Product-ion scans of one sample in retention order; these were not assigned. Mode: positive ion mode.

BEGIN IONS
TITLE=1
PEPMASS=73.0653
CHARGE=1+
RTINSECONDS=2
55.055 15
55.812 10
56.050 10
57.836 10
60.450 10
63.483 9
73.065 100
END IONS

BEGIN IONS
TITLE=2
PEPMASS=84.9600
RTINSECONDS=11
56.965 100
67.017 15
67.055 14
84.960 29
END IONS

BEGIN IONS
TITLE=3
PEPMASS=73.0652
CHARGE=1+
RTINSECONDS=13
50.638 11
55.055 20
56.013 8
60.181 11
73.065 100
END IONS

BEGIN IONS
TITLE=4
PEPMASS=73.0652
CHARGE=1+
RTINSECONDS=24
55.055 30
56.050 13
57.034 7
57.591 6
60.264 6
73.065 100
END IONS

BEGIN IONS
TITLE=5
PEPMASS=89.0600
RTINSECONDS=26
56.965 9
61.029 14
72.045 100
72.081 24
89.060 7
END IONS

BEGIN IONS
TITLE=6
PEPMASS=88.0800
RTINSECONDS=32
56.965 44
70.066 22
72.045 18
79.018 5
88.076 100
END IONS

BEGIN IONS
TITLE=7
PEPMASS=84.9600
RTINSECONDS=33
56.966 100
67.017 18
67.055 9
79.982 9
84.960 59
END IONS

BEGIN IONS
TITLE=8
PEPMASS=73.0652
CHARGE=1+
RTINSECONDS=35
55.055 34
56.050 10
56.957 5
58.801 5
60.264 6
62.357 5
69.552 5
73.065 100
END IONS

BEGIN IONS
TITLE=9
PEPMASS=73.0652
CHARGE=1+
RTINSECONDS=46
55.055 19
56.050 11
60.263 8
66.889 7
73.065 100
END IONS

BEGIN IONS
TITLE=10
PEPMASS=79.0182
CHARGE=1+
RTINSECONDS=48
50.637 8
53.416 6
54.660 5
55.150 6
56.965 59
60.154 7
61.011 13
62.227 6
63.998 58
79.022 100
END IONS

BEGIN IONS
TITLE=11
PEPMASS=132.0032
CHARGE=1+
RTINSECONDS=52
60.045 4
72.938 100
73.065 11
90.948 21
113.964 77
END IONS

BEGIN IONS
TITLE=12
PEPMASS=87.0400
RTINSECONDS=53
56.965 100
59.050 9
65.996 7
70.066 43
END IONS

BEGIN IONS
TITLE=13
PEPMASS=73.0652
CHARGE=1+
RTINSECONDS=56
55.055 17
56.050 23
56.496 9
60.262 14
73.065 100
END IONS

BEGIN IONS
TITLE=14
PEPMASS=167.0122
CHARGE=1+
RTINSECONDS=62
73.065 10
84.960 100
89.060 4
102.970 7
111.020 4
125.986 6
149.023 11
END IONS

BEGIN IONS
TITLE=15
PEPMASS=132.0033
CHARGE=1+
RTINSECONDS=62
72.938 100
73.065 5
90.948 18
113.964 67
END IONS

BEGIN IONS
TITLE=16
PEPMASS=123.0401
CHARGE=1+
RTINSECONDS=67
56.965 12
68.983 27
70.013 15
79.018 31
86.993 100
87.994 9
88.023 10
100.024 4
105.003 68
106.004 6
END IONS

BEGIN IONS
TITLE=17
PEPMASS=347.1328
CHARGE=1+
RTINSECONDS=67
84.960 15
186.923 11
204.933 8
214.917 100
216.951 9
232.928 75
250.938 20
251.022 15
269.033 9
307.048 9
END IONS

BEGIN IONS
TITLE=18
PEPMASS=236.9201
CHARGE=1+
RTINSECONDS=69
84.960 65
147.033 16
173.048 28
191.058 100
199.941 14
200.937 27
209.069 17
217.951 55
218.948 89
219.053 55
END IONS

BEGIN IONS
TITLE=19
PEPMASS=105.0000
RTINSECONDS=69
56.965 7
60.081 9
68.983 92
69.983 6
86.993 100
87.994 6
105.003 33
END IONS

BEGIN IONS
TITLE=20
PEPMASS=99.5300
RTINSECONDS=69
56.965 100
70.013 13
79.018 40
82.014 16
88.023 21
END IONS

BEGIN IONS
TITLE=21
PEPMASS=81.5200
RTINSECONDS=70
56.965 26
58.998 9
60.958 9
62.024 3
71.030 100
72.028 10
END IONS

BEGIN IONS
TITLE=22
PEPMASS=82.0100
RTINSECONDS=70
56.965 5
58.998 9
71.030 100
80.035 25
END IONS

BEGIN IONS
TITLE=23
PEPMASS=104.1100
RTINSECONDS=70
56.965 2
58.066 1
60.081 13
68.983 20
84.960 1
85.963 1
86.993 22
104.107 100
END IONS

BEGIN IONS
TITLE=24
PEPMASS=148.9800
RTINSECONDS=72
71.952 7
73.065 6
84.960 100
102.970 5
103.024 4
105.039 4
112.006 4
121.028 7
130.016 6
131.019 10
END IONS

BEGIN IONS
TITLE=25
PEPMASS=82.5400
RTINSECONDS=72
58.998 6
71.030 100
72.028 6
78.065 4
80.035 21
END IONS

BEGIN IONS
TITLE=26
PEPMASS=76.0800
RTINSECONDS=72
56.965 100
58.066 87
58.505 4
59.074 30
67.510 6
76.076 31
END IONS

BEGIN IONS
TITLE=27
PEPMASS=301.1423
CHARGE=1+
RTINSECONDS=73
84.960 42
186.923 11
190.916 8
214.917 100
216.900 9
216.950 9
218.910 45
232.928 82
236.921 30
301.139 57
END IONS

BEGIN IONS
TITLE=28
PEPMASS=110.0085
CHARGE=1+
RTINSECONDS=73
56.965 100
70.013 20
79.018 79
87.004 5
88.023 44
END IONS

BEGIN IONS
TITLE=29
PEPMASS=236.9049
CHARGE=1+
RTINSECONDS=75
84.960 80
147.032 20
173.048 22
191.058 94
199.940 22
200.937 27
209.069 12
217.951 73
218.948 100
219.053 52
END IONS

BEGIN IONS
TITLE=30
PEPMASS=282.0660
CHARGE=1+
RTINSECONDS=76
84.960 15
100.112 14
150.077 31
194.998 100
208.030 98
216.950 30
217.952 22
223.054 21
234.960 20
282.067 31
END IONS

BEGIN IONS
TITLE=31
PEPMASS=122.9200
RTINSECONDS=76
56.965 14
68.983 43
70.013 12
79.018 34
82.014 4
86.993 100
87.994 6
88.023 22
100.024 4
105.003 51
END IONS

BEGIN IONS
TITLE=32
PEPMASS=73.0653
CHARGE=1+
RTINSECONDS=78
56.965 100
73.065 5
END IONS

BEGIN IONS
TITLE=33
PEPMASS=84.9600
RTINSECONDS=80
56.965 100
84.960 34
END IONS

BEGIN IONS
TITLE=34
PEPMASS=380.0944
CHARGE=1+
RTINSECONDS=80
139.071 5
186.924 5
200.964 5
214.917 100
216.950 5
232.927 88
250.938 17
277.985 4
279.053 5
280.099 4
END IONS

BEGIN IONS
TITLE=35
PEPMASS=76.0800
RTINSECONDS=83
56.965 8
58.066 100
59.074 40
76.076 40
END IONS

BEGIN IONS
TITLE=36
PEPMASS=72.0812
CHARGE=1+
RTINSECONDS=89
53.039 3
55.055 32
56.050 5
57.058 15
63.332 1
72.081 100
END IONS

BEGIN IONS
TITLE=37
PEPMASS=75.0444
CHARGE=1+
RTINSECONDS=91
56.965 9
57.034 37
58.066 100
59.074 37
75.045 7
END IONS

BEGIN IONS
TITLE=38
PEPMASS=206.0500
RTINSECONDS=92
86.097 64
126.089 5
146.972 100
188.128 4
END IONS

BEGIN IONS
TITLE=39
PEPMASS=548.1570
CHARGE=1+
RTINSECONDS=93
146.972 4
184.063 5
203.052 9
205.067 6
206.045 100
207.048 4
365.104 69
366.107 16
END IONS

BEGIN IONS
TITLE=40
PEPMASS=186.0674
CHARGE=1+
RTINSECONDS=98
86.097 5
104.107 100
105.110 43
106.112 4
END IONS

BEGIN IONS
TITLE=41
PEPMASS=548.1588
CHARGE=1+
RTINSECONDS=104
146.972 5
203.052 16
205.068 10
206.045 100
207.048 4
365.104 99
366.107 21
END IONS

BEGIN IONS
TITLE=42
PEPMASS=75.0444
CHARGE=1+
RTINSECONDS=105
56.965 6
57.034 64
58.066 100
59.074 31
75.045 12
END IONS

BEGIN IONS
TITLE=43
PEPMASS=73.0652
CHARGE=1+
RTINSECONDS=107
51.666 9
55.055 15
56.050 10
56.693 10
60.175 10
66.044 11
70.360 11
71.103 12
73.065 100
END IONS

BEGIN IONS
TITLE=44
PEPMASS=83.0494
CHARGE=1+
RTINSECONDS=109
55.055 30
56.050 3
71.030 4
83.050 100
END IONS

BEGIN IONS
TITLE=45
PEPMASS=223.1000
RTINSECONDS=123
60.081 7
149.023 100
150.026 6
165.054 8
177.054 18
END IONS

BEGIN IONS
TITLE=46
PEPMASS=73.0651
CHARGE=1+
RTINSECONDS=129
55.055 29
56.050 17
73.065 100
END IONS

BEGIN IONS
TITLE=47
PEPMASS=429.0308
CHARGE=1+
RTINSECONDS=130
90.024 7
132.958 13
136.062 8
169.951 7
188.985 8
237.006 12
255.015 100
269.293 8
285.198 9
374.390 8
END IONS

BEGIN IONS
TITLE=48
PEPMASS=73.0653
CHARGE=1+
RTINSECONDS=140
50.639 10
53.967 10
55.055 14
56.965 10
60.749 11
73.065 100
END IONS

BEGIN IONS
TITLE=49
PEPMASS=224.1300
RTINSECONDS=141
60.081 6
149.023 100
150.026 20
165.054 7
177.054 15
178.057 4
224.127 8
END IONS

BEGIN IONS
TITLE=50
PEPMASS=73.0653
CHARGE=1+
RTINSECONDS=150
73.029 50
73.065 100
END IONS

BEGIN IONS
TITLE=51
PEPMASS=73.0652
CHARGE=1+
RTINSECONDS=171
53.003 6
55.055 32
56.050 12
56.966 10
62.037 8
69.310 7
73.065 100
END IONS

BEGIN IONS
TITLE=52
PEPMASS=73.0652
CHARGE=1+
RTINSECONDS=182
50.639 8
53.414 8
55.055 19
56.050 12
62.276 7
63.919 7
70.554 7
73.065 100
END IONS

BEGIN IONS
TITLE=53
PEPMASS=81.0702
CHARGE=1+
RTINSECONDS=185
53.039 5
65.049 5
79.055 75
81.070 100
END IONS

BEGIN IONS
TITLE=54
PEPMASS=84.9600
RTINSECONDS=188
56.965 100
67.017 10
67.055 7
84.960 18
END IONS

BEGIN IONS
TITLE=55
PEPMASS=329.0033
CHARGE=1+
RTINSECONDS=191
91.055 19
98.984 100
149.023 10
264.872 5
END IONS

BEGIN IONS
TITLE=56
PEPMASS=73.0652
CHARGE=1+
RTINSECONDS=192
55.055 38
56.946 8
56.965 12
66.089 10
70.686 9
73.065 100
END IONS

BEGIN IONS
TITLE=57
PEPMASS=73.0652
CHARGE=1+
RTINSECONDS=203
52.134 13
55.055 62
56.050 16
56.418 10
69.976 14
73.065 100
END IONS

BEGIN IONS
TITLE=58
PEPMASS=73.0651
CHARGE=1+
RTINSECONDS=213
50.570 6
53.413 7
55.011 6
55.055 32
56.050 8
64.602 8
73.065 100
END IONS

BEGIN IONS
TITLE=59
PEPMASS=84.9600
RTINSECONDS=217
56.965 100
67.017 16
67.055 19
80.938 8
84.960 39
END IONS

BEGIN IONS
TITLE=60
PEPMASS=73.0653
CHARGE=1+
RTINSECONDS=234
55.055 40
56.050 9
56.966 18
61.706 7
73.065 100
END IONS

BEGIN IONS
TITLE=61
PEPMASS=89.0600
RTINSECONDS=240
56.966 12
61.029 29
72.045 100
72.081 14
89.060 10
END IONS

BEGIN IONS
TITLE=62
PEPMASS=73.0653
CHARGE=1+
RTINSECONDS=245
55.055 43
55.919 7
57.034 8
62.230 8
64.962 8
70.345 9
73.065 100
END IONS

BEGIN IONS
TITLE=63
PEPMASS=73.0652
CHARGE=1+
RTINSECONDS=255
52.777 5
53.426 5
54.384 5
55.055 26
56.050 11
56.965 17
57.034 7
58.482 5
63.772 6
73.065 100
END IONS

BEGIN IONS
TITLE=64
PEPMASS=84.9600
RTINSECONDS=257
56.965 100
67.017 6
67.055 7
84.960 29
END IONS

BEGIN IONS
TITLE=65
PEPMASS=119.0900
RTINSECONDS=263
72.938 13
78.997 15
90.948 12
91.055 100
92.058 3
97.008 7
102.013 14
END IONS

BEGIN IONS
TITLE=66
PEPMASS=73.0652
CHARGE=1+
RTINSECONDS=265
55.055 14
56.050 7
56.965 9
58.013 6
71.147 6
73.065 100
END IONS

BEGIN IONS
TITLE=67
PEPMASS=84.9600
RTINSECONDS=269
56.965 100
67.055 15
84.960 36
END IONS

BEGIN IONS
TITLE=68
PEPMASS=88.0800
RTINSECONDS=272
56.965 100
70.066 48
72.045 38
END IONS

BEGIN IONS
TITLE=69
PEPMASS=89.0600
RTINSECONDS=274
56.965 22
61.029 24
72.045 100
72.081 24
89.060 7
END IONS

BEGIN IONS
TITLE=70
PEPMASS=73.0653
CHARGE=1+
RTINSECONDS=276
55.055 16
56.050 12
56.965 10
61.937 6
73.065 100
END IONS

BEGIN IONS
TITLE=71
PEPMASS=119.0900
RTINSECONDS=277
72.938 13
78.998 22
90.948 8
91.055 100
97.008 15
102.013 20
END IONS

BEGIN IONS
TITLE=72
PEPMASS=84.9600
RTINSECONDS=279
56.965 100
67.017 9
67.055 10
84.960 35
END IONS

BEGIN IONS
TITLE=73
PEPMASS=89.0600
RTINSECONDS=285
56.965 22
61.029 23
72.045 100
72.081 20
89.060 8
END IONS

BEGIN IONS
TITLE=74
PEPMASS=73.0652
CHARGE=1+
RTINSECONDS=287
51.492 9
55.055 31
56.050 12
56.966 11
62.884 9
65.708 8
73.065 100
END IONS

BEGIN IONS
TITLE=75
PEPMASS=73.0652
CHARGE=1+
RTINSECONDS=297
55.055 28
56.050 10
56.965 15
61.010 11
62.709 9
68.018 11
73.065 100
END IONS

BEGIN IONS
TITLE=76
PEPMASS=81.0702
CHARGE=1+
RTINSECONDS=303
64.933 5
76.054 6
79.055 66
81.070 100
END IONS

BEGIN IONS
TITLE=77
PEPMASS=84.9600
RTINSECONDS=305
55.959 4
56.965 100
67.017 9
67.055 10
84.960 12
END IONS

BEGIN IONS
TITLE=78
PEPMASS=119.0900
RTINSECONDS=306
56.943 4
72.938 21
78.998 18
90.948 14
91.054 100
97.007 15
102.013 16
END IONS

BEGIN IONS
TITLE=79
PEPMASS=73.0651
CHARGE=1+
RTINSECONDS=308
54.617 8
55.055 21
56.050 15
56.965 9
57.034 7
58.654 7
60.262 8
60.585 8
73.065 100
END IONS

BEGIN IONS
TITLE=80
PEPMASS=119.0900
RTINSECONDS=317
72.938 13
78.997 18
90.948 7
91.054 100
92.058 3
97.008 10
102.013 17
END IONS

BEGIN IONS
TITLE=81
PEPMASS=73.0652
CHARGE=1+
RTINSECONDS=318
50.638 8
53.414 8
55.055 35
56.050 11
56.833 8
56.965 14
70.381 6
73.065 100
END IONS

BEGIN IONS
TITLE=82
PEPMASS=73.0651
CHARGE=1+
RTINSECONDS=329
51.335 6
51.702 6
55.055 31
56.050 8
56.965 16
57.034 10
73.065 100
END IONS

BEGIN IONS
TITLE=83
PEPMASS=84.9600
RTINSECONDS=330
56.965 100
57.070 10
67.017 8
67.054 8
84.960 33
END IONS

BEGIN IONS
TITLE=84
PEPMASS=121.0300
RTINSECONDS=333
56.965 5
84.960 100
93.070 6
102.971 10
104.009 3
121.028 6
END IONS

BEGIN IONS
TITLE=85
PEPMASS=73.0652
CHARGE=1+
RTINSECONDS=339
51.489 6
52.065 5
55.055 31
56.050 11
56.965 36
57.034 6
60.055 6
67.716 6
69.777 7
73.065 100
END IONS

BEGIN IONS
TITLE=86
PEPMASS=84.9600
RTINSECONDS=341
56.965 100
67.017 8
67.055 8
69.034 6
84.960 12
END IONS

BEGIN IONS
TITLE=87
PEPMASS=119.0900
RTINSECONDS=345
56.943 5
60.987 5
72.938 14
78.998 16
79.054 4
90.948 12
91.054 100
92.058 4
97.008 13
102.013 17
END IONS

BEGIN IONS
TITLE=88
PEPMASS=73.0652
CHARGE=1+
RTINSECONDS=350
51.665 6
55.055 47
56.050 9
56.965 14
58.299 7
59.573 7
60.263 7
63.525 6
70.919 7
73.065 100
END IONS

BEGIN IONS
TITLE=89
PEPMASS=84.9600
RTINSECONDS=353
56.965 100
64.959 4
67.017 8
67.055 8
84.960 27
END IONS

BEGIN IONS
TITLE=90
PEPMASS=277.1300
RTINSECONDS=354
105.018 5
111.008 4
114.091 5
115.039 19
129.018 18
133.049 9
139.002 3
157.049 100
158.053 5
END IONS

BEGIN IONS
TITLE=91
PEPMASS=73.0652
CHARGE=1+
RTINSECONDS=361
51.853 8
55.055 23
56.050 12
56.965 12
63.884 8
73.065 100
END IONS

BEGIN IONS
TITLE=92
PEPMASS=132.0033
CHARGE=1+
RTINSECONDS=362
60.045 3
72.938 100
73.065 16
90.948 18
105.070 4
113.964 58
114.091 4
115.076 3
END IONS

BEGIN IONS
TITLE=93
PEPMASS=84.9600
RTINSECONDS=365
56.965 100
67.017 8
67.055 18
84.960 33
END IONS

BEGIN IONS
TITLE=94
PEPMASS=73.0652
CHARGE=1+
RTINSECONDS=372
54.347 7
55.055 23
56.965 7
69.908 8
73.065 100
END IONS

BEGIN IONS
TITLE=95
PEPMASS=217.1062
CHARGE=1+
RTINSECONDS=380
69.070 100
83.050 16
89.060 18
101.060 9
111.044 38
111.117 71
155.070 72
173.080 61
176.984 4
217.105 60
END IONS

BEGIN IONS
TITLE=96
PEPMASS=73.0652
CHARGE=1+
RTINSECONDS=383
55.055 17
56.050 11
56.965 10
57.159 12
62.939 9
64.120 9
66.203 10
73.065 100
END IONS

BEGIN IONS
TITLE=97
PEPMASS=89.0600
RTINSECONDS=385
56.965 11
61.029 19
72.045 100
72.081 11
89.060 6
END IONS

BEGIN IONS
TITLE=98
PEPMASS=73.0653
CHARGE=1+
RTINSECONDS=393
55.055 26
56.050 17
56.697 6
56.965 9
57.650 7
69.135 6
70.609 8
73.065 100
END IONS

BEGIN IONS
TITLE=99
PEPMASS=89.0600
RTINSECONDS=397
56.965 9
61.029 18
72.045 100
72.081 19
89.061 4
END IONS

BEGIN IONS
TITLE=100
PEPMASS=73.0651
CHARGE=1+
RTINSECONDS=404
55.055 22
56.050 14
73.065 100
END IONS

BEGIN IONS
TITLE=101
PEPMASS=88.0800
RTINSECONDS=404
56.965 100
60.081 9
70.066 40
72.045 37
END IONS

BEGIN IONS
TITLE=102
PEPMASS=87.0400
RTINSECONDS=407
54.021 13
56.965 100
70.066 76
79.018 21
END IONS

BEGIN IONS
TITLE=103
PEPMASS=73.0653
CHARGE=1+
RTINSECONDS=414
55.055 30
57.034 16
60.264 17
62.606 17
73.062 15
73.065 100
END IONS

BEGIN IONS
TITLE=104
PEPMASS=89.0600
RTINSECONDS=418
56.965 23
61.029 25
72.045 100
72.081 21
89.060 5
END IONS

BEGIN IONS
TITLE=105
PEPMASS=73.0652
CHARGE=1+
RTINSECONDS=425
55.055 20
55.748 14
58.195 15
73.065 100
END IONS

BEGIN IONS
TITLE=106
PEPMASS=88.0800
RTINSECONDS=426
56.965 34
70.066 9
72.045 22
88.076 100
END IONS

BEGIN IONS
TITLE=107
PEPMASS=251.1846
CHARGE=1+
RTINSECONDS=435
59.050 17
98.984 4
101.060 5
120.057 17
135.117 4
149.023 100
150.027 4
177.054 4
202.975 3
214.918 6
END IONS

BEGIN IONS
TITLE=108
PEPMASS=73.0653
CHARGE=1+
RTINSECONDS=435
55.055 9
55.860 7
56.050 9
60.264 7
60.663 6
63.785 6
73.065 100
END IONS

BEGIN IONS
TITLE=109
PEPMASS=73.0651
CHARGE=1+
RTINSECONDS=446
51.500 6
52.142 6
52.493 5
55.055 8
56.050 7
56.369 6
73.065 100
END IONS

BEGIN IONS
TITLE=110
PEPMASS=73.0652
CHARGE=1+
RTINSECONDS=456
56.050 26
73.065 100
END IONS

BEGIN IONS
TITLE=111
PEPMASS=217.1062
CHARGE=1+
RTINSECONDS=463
55.055 9
69.070 91
83.049 14
89.060 18
101.060 12
111.044 56
111.117 59
155.070 100
173.080 87
217.105 89
END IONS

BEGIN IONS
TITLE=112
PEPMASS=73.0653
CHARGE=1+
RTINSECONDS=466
61.498 15
61.929 17
73.065 100
END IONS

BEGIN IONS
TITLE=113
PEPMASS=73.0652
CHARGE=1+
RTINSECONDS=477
50.591 6
53.205 6
55.055 10
56.050 9
57.265 6
69.113 6
70.075 6
73.065 100
END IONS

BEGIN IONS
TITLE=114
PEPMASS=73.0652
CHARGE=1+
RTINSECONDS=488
50.233 8
55.055 9
56.050 17
59.906 9
60.324 11
62.691 9
73.065 100
END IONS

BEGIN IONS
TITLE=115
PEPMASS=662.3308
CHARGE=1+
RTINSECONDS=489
121.065 100
122.068 4
148.811 4
167.070 4
181.049 11
203.117 25
220.121 5
285.039 6
324.182 4
341.185 57
END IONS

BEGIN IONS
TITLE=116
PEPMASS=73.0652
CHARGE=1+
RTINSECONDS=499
52.268 14
53.054 14
53.418 15
59.453 14
70.681 19
73.065 100
END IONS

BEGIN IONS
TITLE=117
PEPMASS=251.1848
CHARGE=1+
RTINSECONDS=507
59.050 34
73.029 5
81.070 4
98.985 6
101.060 5
107.086 4
111.008 4
149.023 100
150.027 4
177.055 5
END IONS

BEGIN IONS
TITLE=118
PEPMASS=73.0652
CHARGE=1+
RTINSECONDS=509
51.572 7
55.990 9
56.050 11
56.752 8
60.264 10
65.187 10
73.065 100
END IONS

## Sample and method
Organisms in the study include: Bacteria, Fungi
MS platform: Q Exactive Plus
Run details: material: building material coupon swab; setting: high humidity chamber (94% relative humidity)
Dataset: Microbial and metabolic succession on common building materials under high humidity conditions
